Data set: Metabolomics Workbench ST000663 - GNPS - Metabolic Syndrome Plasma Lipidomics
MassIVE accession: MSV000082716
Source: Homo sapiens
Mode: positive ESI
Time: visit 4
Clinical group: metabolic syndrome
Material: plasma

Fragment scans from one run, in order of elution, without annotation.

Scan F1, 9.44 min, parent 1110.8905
m_z = [237.217, 369.348, 370.356, 397.254, 403.246, 417.366, 557.378, 677.499, 685.585, 704.508, 725.351, 985.731, 1059.748, 1075.796, 1075.840, 1093.844, 1093.871, 1110.885]
h = [2.1, 1.6, 1.4, 3.3, 2.6, 2.6, 2.5, 16.8, 3.9, 1.7, 1.4, 5.9, 2.4, 1.4, 2.4, 1.9, 1.8, 100.0]

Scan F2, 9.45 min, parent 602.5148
m_z = [88.112, 413.290, 525.215]
h = [100.0, 10.4, 46.7]

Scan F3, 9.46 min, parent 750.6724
m_z = [88.114, 343.159, 451.367, 453.397, 477.400, 479.411, 491.411, 507.439, 519.452, 533.451, 535.466, 547.484, 561.474, 575.494, 715.600, 748.239, 748.288, 750.666]
h = [19.3, 0.6, 1.4, 2.5, 1.1, 1.5, 1.5, 1.3, 1.1, 1.5, 0.5, 0.8, 0.8, 1.6, 1.6, 0.6, 1.9, 100.0]

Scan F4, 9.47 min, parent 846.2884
m_z = [184.071, 221.085, 225.043, 239.094, 281.050, 295.104, 299.059, 355.074, 369.122, 758.568, 828.759, 846.286]
h = [2.3, 13.4, 3.4, 2.6, 3.8, 19.2, 3.9, 1.1, 15.9, 18.5, 3.3, 100.0]

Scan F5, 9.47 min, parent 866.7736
m_z = [547.462, 549.490, 551.502, 566.480, 567.494, 569.444, 571.466, 572.464, 575.501, 577.519, 579.518, 593.510, 599.490, 831.746, 848.807, 849.681, 849.724, 866.773]
h = [10.7, 20.8, 99.6, 11.2, 10.6, 8.0, 7.4, 8.9, 100.0, 44.8, 7.4, 17.7, 7.6, 27.8, 7.6, 9.7, 22.0, 97.2]

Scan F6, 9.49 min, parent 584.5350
m_z = [156.174, 165.090, 179.106, 222.788, 222.895, 227.173, 429.385, 567.376]
h = [26.5, 100.0, 9.6, 8.1, 10.7, 13.5, 41.0, 4.3]

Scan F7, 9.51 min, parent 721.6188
m_z = [59.063, 314.141, 369.356, 439.366, 451.237, 580.557, 721.623]
h = [10.0, 1.2, 0.6, 2.3, 4.0, 3.7, 100.0]

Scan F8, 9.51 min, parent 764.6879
m_z = [88.113, 102.129, 184.074, 184.091, 185.076, 413.264, 465.389, 467.409, 493.417, 493.446, 497.442, 507.444, 519.443, 521.466, 547.465, 575.513, 579.535, 764.680]
h = [2.1, 25.5, 3.6, 2.0, 2.5, 2.5, 3.2, 8.1, 4.9, 5.3, 2.0, 2.4, 2.1, 7.6, 19.5, 2.9, 68.0, 100.0]

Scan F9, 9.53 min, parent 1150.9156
m_z = [263.235, 307.247, 359.260, 367.225, 369.248, 377.274, 403.248, 423.287, 431.392, 449.311, 667.519, 703.503, 703.532, 717.553, 722.501, 731.553, 1090.817, 1150.909]
h = [2.6, 2.1, 3.9, 2.3, 2.3, 3.7, 6.5, 4.2, 4.9, 1.2, 3.0, 15.2, 4.7, 3.6, 6.3, 11.2, 2.9, 100.0]

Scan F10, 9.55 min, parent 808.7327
m_z = [88.112, 146.983, 184.074, 185.073, 521.450, 549.482, 577.522, 603.539, 625.518, 707.576, 707.588, 748.446, 749.483, 749.512, 750.627, 773.601, 791.595, 791.639]
h = [48.2, 11.8, 61.3, 9.1, 13.1, 43.3, 100.0, 21.1, 14.3, 10.2, 29.2, 10.4, 10.5, 37.5, 41.5, 13.3, 10.7, 14.8]

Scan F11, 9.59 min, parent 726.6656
m_z = [88.114, 326.313, 327.312, 439.386, 453.392, 460.430, 467.407, 481.423, 495.437, 509.453, 523.479, 537.478, 537.496, 585.522, 666.608, 685.431, 709.495, 709.610]
h = [43.5, 14.3, 6.9, 24.6, 69.6, 7.0, 94.6, 96.6, 49.3, 100.0, 20.7, 11.4, 28.2, 6.6, 8.5, 8.6, 13.1, 8.7]

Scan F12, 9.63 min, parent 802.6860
m_z = [184.075, 264.265, 502.505, 505.424, 507.448, 520.507, 522.522, 540.531, 543.444, 545.455, 557.448, 559.490, 573.484, 601.510, 749.462, 784.576, 784.749, 802.687]
h = [7.0, 4.5, 3.3, 11.5, 5.7, 5.9, 9.5, 3.0, 3.6, 5.9, 2.8, 3.0, 5.8, 22.6, 3.3, 4.3, 22.4, 100.0]

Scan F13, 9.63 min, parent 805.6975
m_z = [59.064, 414.272, 415.222, 506.449, 510.446, 521.448, 622.482, 690.637, 745.503, 746.490, 803.207, 805.703]
h = [6.0, 7.2, 4.5, 2.0, 4.0, 4.0, 12.1, 4.6, 6.0, 15.9, 1.3, 100.0]

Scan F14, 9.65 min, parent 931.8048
m_z = [59.062, 59.074, 88.112, 339.282, 578.554, 579.530, 631.503, 632.491, 658.518, 871.538, 871.634, 896.678, 896.733, 914.644, 914.751, 914.807, 931.800]
h = [3.0, 0.8, 1.0, 1.5, 1.3, 0.7, 3.1, 1.4, 1.1, 8.9, 16.4, 0.8, 0.8, 2.5, 2.5, 3.7, 100.0]

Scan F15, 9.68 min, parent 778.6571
m_z = [221.048, 237.041, 461.296, 473.332, 479.406, 481.421, 491.341, 505.425, 519.443, 522.524, 533.444, 561.485, 575.504, 725.609, 743.616, 760.739, 761.630, 778.661]
h = [10.2, 8.0, 8.8, 13.2, 3.8, 13.4, 15.0, 5.1, 3.7, 5.1, 3.7, 7.0, 6.5, 4.3, 71.6, 8.1, 20.5, 100.0]

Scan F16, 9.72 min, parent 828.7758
m_z = [262.254, 264.268, 507.429, 509.459, 530.531, 531.439, 533.451, 561.487, 569.453, 571.469, 573.488, 599.507, 601.515, 645.491, 810.767, 811.663, 821.662, 828.774]
h = [6.4, 11.6, 5.4, 6.0, 17.3, 26.3, 9.4, 13.4, 8.8, 18.8, 34.2, 19.8, 19.0, 5.1, 100.0, 20.6, 18.9, 45.6]

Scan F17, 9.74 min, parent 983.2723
m_z = [221.081, 224.081, 282.051, 291.241, 356.074, 504.095, 505.104, 897.668, 965.705, 965.740, 983.287]
h = [1.3, 4.0, 3.0, 4.6, 3.4, 8.0, 6.0, 10.7, 11.1, 100.0, 30.4]

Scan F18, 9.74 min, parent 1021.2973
m_z = [59.063, 102.125, 173.152, 847.674, 1002.915, 1021.301]
h = [4.7, 7.4, 4.4, 2.5, 17.8, 100.0]

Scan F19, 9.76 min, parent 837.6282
m_z = [88.111, 337.280, 517.426, 519.445, 521.457, 547.477, 571.479, 599.511, 778.618, 781.665, 799.635, 837.630]
h = [0.5, 0.5, 8.2, 11.3, 4.8, 0.7, 2.7, 11.3, 3.1, 0.8, 1.6, 100.0]

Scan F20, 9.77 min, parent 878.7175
m_z = [184.076, 197.086, 245.190, 337.289, 533.456, 549.472, 550.511, 559.474, 561.489, 579.512, 591.503, 609.478, 621.512, 623.512, 818.555, 861.679, 861.734, 878.714]
h = [1.5, 1.2, 1.3, 1.0, 10.1, 1.3, 2.6, 6.1, 2.6, 2.0, 2.7, 2.0, 2.1, 4.1, 3.1, 4.8, 8.5, 100.0]

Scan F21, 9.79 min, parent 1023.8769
m_z = [184.073, 647.491, 683.453, 767.655, 847.664, 928.446, 1005.630, 1023.870]
h = [13.1, 1.9, 2.5, 1.4, 2.8, 0.7, 0.8, 100.0]

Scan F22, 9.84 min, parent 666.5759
m_z = [123.116, 135.082, 149.135, 153.091, 191.181, 201.133, 205.119, 237.213, 247.240, 273.258, 311.232, 369.349, 403.316, 429.328, 457.347, 457.388, 649.557, 666.578]
h = [9.5, 9.3, 4.3, 5.5, 8.4, 10.1, 3.8, 4.1, 4.2, 5.9, 4.7, 23.7, 3.6, 11.1, 7.6, 13.3, 63.9, 100.0]

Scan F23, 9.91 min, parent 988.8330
m_z = [88.113, 599.513, 623.511, 647.489, 821.488, 821.521, 873.671, 893.502, 893.547, 907.515, 907.551, 925.531, 925.601, 953.610, 968.738, 971.758, 985.622, 988.826]
h = [19.4, 1.0, 1.0, 2.5, 0.9, 0.9, 1.5, 2.6, 1.2, 3.6, 0.9, 1.7, 1.2, 1.4, 1.3, 1.3, 2.9, 100.0]

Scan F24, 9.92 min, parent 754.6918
m_z = [88.114, 89.117, 183.177, 225.222, 453.399, 467.406, 467.436, 481.424, 495.441, 509.455, 523.469, 523.503, 537.487, 537.525, 565.513, 754.684]
h = [4.9, 0.5, 0.5, 1.7, 0.8, 6.6, 2.5, 42.8, 29.3, 34.8, 5.1, 2.2, 28.5, 1.9, 2.5, 100.0]

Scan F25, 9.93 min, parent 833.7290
m_z = [59.062, 263.240, 337.270, 519.441, 521.456, 537.478, 545.457, 547.467, 549.483, 573.489, 575.500, 577.512, 601.516, 773.604, 773.646, 815.804, 831.026, 833.727]
h = [7.3, 1.5, 1.7, 18.2, 21.1, 3.3, 10.5, 15.8, 4.1, 16.3, 8.7, 3.0, 18.1, 2.0, 1.8, 2.0, 2.3, 100.0]

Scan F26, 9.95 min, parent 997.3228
m_z = [207.032, 221.079, 221.090, 222.093, 223.087, 239.097, 295.088, 295.114, 296.114, 297.084, 370.135, 649.508, 650.528, 651.538, 674.525, 979.748, 980.270, 997.326]
h = [3.2, 2.5, 3.6, 3.6, 1.5, 2.3, 1.7, 9.0, 1.7, 1.7, 7.5, 3.7, 2.5, 3.8, 5.1, 12.3, 12.3, 100.0]

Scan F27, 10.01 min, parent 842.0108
m_z = [88.111, 184.070, 230.158, 522.387, 549.480, 576.512, 764.490, 776.512, 783.572]
h = [12.6, 12.2, 20.4, 10.3, 31.5, 75.4, 37.2, 100.0, 37.7]

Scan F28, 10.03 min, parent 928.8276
m_z = [102.128, 291.234, 575.495, 599.500, 601.520, 611.274, 623.501, 631.469, 648.639, 835.513, 849.548, 863.597, 893.633, 893.810, 911.721, 920.758, 925.825, 928.826]
h = [34.5, 0.8, 0.7, 2.7, 1.8, 1.0, 1.4, 1.2, 1.0, 1.1, 0.9, 1.5, 0.8, 0.8, 14.7, 0.9, 0.8, 100.0]

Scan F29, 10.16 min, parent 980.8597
m_z = [60.082, 88.113, 102.129, 291.232, 430.382, 587.497, 655.487, 655.519, 945.802, 963.726, 980.858]
h = [0.6, 0.5, 30.8, 3.9, 0.7, 1.1, 4.9, 0.7, 1.8, 34.2, 100.0]

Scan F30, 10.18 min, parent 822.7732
m_z = [521.453, 522.458, 523.464, 524.475, 525.477, 547.470, 548.474, 549.478, 550.487, 551.493, 575.500, 576.505, 577.509, 578.521, 579.526, 604.533, 605.543, 805.714]
h = [16.8, 34.5, 67.4, 83.3, 79.2, 30.0, 79.2, 100.0, 24.4, 22.8, 21.2, 67.6, 88.7, 7.4, 9.1, 8.1, 14.9, 5.7]

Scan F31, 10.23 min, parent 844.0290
m_z = [184.076, 250.254, 544.543, 546.555, 563.400, 742.569, 756.609, 826.765, 826.805]
h = [15.5, 18.1, 69.5, 100.0, 21.8, 6.2, 73.5, 50.5, 28.6]

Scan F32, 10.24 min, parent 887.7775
m_z = [59.064, 263.239, 313.272, 573.483, 575.500, 577.073, 577.506, 577.527, 589.508, 590.518, 599.499, 601.514, 603.531, 786.600, 855.738, 869.834, 870.737, 887.775]
h = [4.4, 1.9, 2.0, 9.4, 13.8, 1.8, 1.8, 2.2, 1.6, 2.0, 13.4, 9.2, 1.6, 4.9, 6.0, 1.9, 2.6, 100.0]

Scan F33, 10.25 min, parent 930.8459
m_z = [60.084, 74.099, 88.113, 102.129, 575.501, 577.512, 601.523, 603.524, 913.707, 913.741, 927.854, 930.838]
h = [0.6, 1.6, 1.6, 33.5, 0.6, 0.7, 0.5, 0.5, 0.8, 1.2, 0.8, 100.0]

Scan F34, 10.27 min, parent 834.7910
m_z = [239.237, 263.235, 299.258, 313.275, 535.471, 537.486, 547.471, 549.485, 561.487, 563.501, 575.502, 577.518, 589.517, 603.535, 817.721]
h = [1.5, 2.6, 1.2, 1.3, 57.6, 89.6, 7.3, 20.5, 89.7, 39.5, 100.0, 4.6, 16.6, 3.7, 5.3]

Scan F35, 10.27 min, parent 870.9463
m_z = [233.188, 287.245, 313.276, 549.486, 551.504, 571.470, 573.486, 575.495, 575.516, 577.521, 590.580, 597.482, 599.503, 603.532, 783.566, 852.803, 853.733, 853.766]
h = [19.1, 13.3, 18.9, 65.1, 100.0, 34.4, 67.5, 34.2, 25.7, 34.1, 19.1, 88.2, 36.8, 60.4, 25.0, 20.8, 77.5, 13.6]

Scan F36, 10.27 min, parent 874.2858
m_z = [261.220, 263.237, 264.240, 313.273, 337.273, 573.486, 574.490, 575.501, 576.504, 577.515, 578.520, 599.501, 600.505, 601.516, 602.520, 838.733, 856.743, 870.959]
h = [1.8, 3.4, 1.6, 2.1, 1.4, 11.4, 22.0, 57.9, 100.0, 9.3, 15.2, 35.5, 77.8, 7.8, 15.5, 4.7, 37.3, 2.2]

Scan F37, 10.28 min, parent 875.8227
m_z = [263.236, 574.487, 575.495, 576.503, 577.508, 578.512, 579.522, 580.526, 599.503, 600.505, 601.509, 602.511, 603.519, 604.525, 840.738, 857.750, 858.750, 872.965]
h = [3.6, 12.4, 36.3, 72.1, 100.0, 80.3, 14.6, 11.8, 7.5, 35.5, 65.9, 61.6, 12.2, 11.3, 6.2, 4.3, 63.1, 3.3]

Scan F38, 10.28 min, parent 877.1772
m_z = [574.493, 575.495, 576.499, 577.506, 578.513, 579.515, 580.521, 581.532, 599.494, 600.508, 601.507, 602.513, 603.511, 604.526, 605.529, 841.751, 859.751, 873.975]
h = [4.7, 20.6, 44.9, 83.9, 100.0, 63.0, 10.0, 11.1, 3.6, 19.6, 40.1, 61.1, 53.2, 12.3, 8.6, 6.8, 61.6, 4.0]

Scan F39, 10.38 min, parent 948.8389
m_z = [265.254, 269.227, 293.227, 311.237, 339.290, 341.305, 601.519, 603.534, 625.520, 627.534, 647.502, 649.518, 651.533, 675.534, 913.766, 931.771, 945.752]
h = [1.4, 1.4, 2.8, 5.2, 3.7, 2.4, 5.2, 100.0, 3.8, 11.1, 13.2, 28.4, 10.5, 1.5, 1.5, 21.8, 1.9]

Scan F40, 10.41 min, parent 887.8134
m_z = [263.237, 576.507, 578.512, 587.502, 588.505, 589.516, 590.519, 591.535, 592.537, 599.500, 600.505, 601.522, 602.518, 604.536, 614.515, 852.743, 869.852, 870.759]
h = [3.2, 4.3, 3.6, 20.9, 35.3, 51.1, 100.0, 12.0, 19.2, 26.3, 57.4, 14.4, 32.3, 5.8, 8.2, 5.5, 24.8, 44.4]

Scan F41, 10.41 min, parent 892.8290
m_z = [88.114, 551.504, 563.340, 575.376, 575.498, 577.516, 579.542, 589.535, 590.506, 605.548, 614.628, 827.657, 827.711, 845.665, 857.677, 857.720, 875.740, 892.821]
h = [19.3, 3.2, 1.6, 2.0, 3.7, 10.6, 3.3, 1.7, 2.5, 6.3, 2.5, 5.4, 2.0, 7.6, 2.2, 5.5, 7.5, 100.0]

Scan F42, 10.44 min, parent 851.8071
m_z = [263.238, 313.274, 549.481, 550.487, 551.494, 552.499, 553.506, 554.509, 575.502, 576.503, 577.505, 578.510, 579.523, 580.526, 604.535, 605.548, 606.546, 849.053]
h = [1.8, 2.1, 4.4, 14.6, 31.9, 43.8, 45.7, 29.0, 9.2, 47.6, 100.0, 76.9, 15.6, 13.0, 4.2, 4.5, 5.3, 1.9]

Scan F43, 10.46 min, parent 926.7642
m_z = [203.179, 287.236, 288.240, 578.519, 579.523, 601.513, 603.528, 604.535, 605.539, 624.505, 625.508, 626.519, 627.526, 628.534, 629.542, 652.539, 653.538, 909.779]
h = [8.4, 9.9, 8.9, 20.3, 15.2, 18.8, 50.2, 100.0, 92.0, 24.0, 34.8, 32.1, 62.0, 21.8, 47.3, 9.9, 14.1, 82.9]

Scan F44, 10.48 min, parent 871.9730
m_z = [184.070, 250.247, 250.258, 252.269, 572.561, 572.577, 572.612, 573.500, 574.583, 574.608, 600.614, 784.576, 784.623, 854.834]
h = [6.3, 9.5, 6.3, 11.7, 34.4, 25.5, 9.6, 3.2, 43.4, 20.8, 6.5, 100.0, 26.1, 19.5]

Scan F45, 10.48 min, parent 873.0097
m_z = [263.240, 313.273, 551.500, 573.481, 573.573, 573.595, 574.592, 575.499, 575.550, 575.587, 577.517, 590.582, 599.500, 601.518, 785.573, 837.714, 855.733, 869.914]
h = [4.7, 6.4, 8.9, 27.8, 7.6, 3.1, 5.4, 100.0, 2.5, 4.0, 16.8, 2.8, 68.2, 21.2, 4.6, 7.2, 28.5, 4.3]

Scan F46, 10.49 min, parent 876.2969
m_z = [263.236, 264.240, 265.252, 313.273, 339.288, 574.488, 575.501, 576.505, 577.516, 578.519, 579.524, 601.517, 602.520, 603.530, 604.536, 840.750, 858.758, 872.971]
h = [3.1, 1.4, 1.9, 1.8, 1.5, 1.5, 44.5, 85.4, 42.3, 81.3, 1.8, 43.1, 100.0, 4.8, 7.8, 2.6, 14.1, 2.1]

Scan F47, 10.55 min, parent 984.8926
m_z = [60.084, 88.113, 102.129, 601.511, 967.785, 984.888]
h = [0.6, 1.6, 27.9, 0.6, 1.0, 100.0]

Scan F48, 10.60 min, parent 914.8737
m_z = [577.518, 589.515, 591.530, 599.502, 601.518, 603.531, 613.512, 615.532, 617.548, 619.559, 627.530, 629.546, 632.631, 634.645, 641.546, 879.775, 896.873, 897.786]
h = [2.6, 12.3, 16.0, 10.5, 64.1, 13.0, 3.1, 100.0, 83.0, 2.5, 21.3, 7.3, 6.7, 8.3, 4.5, 5.5, 12.9, 35.7]

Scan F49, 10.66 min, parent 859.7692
m_z = [339.297, 369.352, 369.378, 370.352, 529.497, 561.514, 562.518, 564.537, 575.496, 577.513, 588.542, 595.509, 603.534, 758.547, 758.570, 841.805, 842.772, 859.769]
h = [6.2, 7.2, 2.0, 3.8, 3.3, 5.3, 3.1, 1.9, 3.9, 44.3, 2.5, 2.0, 31.7, 3.9, 12.3, 3.5, 3.5, 100.0]

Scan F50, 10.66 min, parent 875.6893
m_z = [161.132, 339.292, 429.378, 575.475, 575.506, 576.504, 576.522, 577.516, 578.520, 579.526, 601.521, 602.526, 603.535, 604.534, 771.610, 788.625, 858.733, 859.774]
h = [1.5, 1.8, 7.4, 2.1, 33.3, 32.7, 5.4, 100.0, 38.2, 3.5, 28.9, 46.0, 55.0, 4.7, 1.6, 2.7, 3.7, 2.3]

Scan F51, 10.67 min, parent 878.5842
m_z = [265.253, 266.256, 575.502, 576.505, 577.517, 578.521, 579.525, 580.535, 581.541, 603.533, 604.537, 605.541, 606.551, 860.773, 861.782]
h = [2.3, 1.5, 3.8, 9.1, 46.1, 100.0, 42.4, 8.8, 3.5, 24.9, 65.6, 30.6, 1.0, 2.1, 2.6]

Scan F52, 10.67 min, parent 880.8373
m_z = [265.250, 266.254, 577.511, 578.516, 579.522, 580.528, 581.530, 582.547, 583.546, 603.520, 604.535, 605.539, 606.542, 607.546, 608.567, 845.782, 863.782, 877.970]
h = [2.1, 3.0, 15.3, 40.8, 91.3, 100.0, 63.3, 7.5, 4.4, 2.3, 18.7, 51.6, 68.3, 48.8, 2.7, 2.3, 8.1, 2.2]

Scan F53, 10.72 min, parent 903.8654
m_z = [263.237, 265.253, 339.289, 575.505, 576.508, 577.518, 578.519, 601.518, 602.522, 603.534, 604.537, 605.549, 606.552, 629.550, 630.552, 868.780, 886.791, 900.916]
h = [1.6, 1.5, 1.5, 1.3, 2.1, 1.8, 3.2, 27.7, 53.2, 55.1, 100.0, 24.2, 45.7, 2.9, 6.4, 2.1, 13.5, 2.3]

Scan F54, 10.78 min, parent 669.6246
m_z = [135.118, 136.119, 147.117, 148.120, 161.133, 162.136, 175.149, 176.152, 234.230, 244.215, 259.234, 260.246, 287.271, 369.351, 370.354, 371.358, 372.361, 669.626]
h = [1.8, 1.6, 2.4, 2.0, 2.9, 2.5, 1.6, 1.8, 1.7, 2.1, 1.6, 1.9, 1.5, 23.2, 86.7, 100.0, 45.7, 41.2]

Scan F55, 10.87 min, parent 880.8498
m_z = [551.502, 577.515, 578.521, 579.526, 580.537, 581.539, 605.548, 606.552, 607.557, 863.794]
h = [16.5, 19.7, 64.4, 82.7, 62.3, 63.4, 18.2, 65.7, 100.0, 2.8]

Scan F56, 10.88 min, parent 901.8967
m_z = [577.527, 578.521, 579.526, 580.535, 581.537, 600.508, 600.617, 601.521, 602.523, 602.621, 603.525, 604.539, 604.638, 606.554, 607.555, 628.534, 884.757, 884.873]
h = [8.1, 18.9, 34.3, 11.2, 29.1, 15.5, 7.6, 33.6, 78.8, 100.0, 23.5, 60.8, 18.0, 28.0, 32.5, 7.9, 7.7, 45.1]

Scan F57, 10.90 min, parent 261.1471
m_z = [56.977, 98.975, 99.981, 116.987, 139.998, 140.980, 159.004, 160.001]
h = [4.8, 100.0, 19.2, 6.9, 30.3, 11.4, 16.1, 32.4]

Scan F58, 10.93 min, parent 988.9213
m_z = [88.112, 102.129, 287.231, 319.257, 575.500, 633.585, 639.583, 643.596, 643.610, 655.571, 669.613, 971.699, 971.731, 971.843, 971.990, 988.915]
h = [4.0, 16.5, 1.2, 1.7, 7.2, 1.2, 1.8, 7.6, 1.2, 0.9, 0.6, 3.7, 2.6, 0.7, 1.5, 100.0]

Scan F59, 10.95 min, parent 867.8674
m_z = [253.253, 578.678, 579.533, 580.537, 865.038]
h = [1.5, 1.3, 61.5, 100.0, 1.0]

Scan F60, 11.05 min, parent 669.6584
m_z = [135.117, 147.117, 149.132, 161.132, 162.136, 175.147, 189.163, 203.179, 215.178, 229.195, 233.226, 243.210, 244.214, 257.225, 259.241, 287.271, 369.350, 370.354]
h = [1.9, 2.8, 1.0, 3.1, 1.0, 1.6, 1.0, 1.2, 1.2, 1.0, 1.2, 2.2, 1.3, 1.3, 1.3, 1.4, 71.5, 100.0]
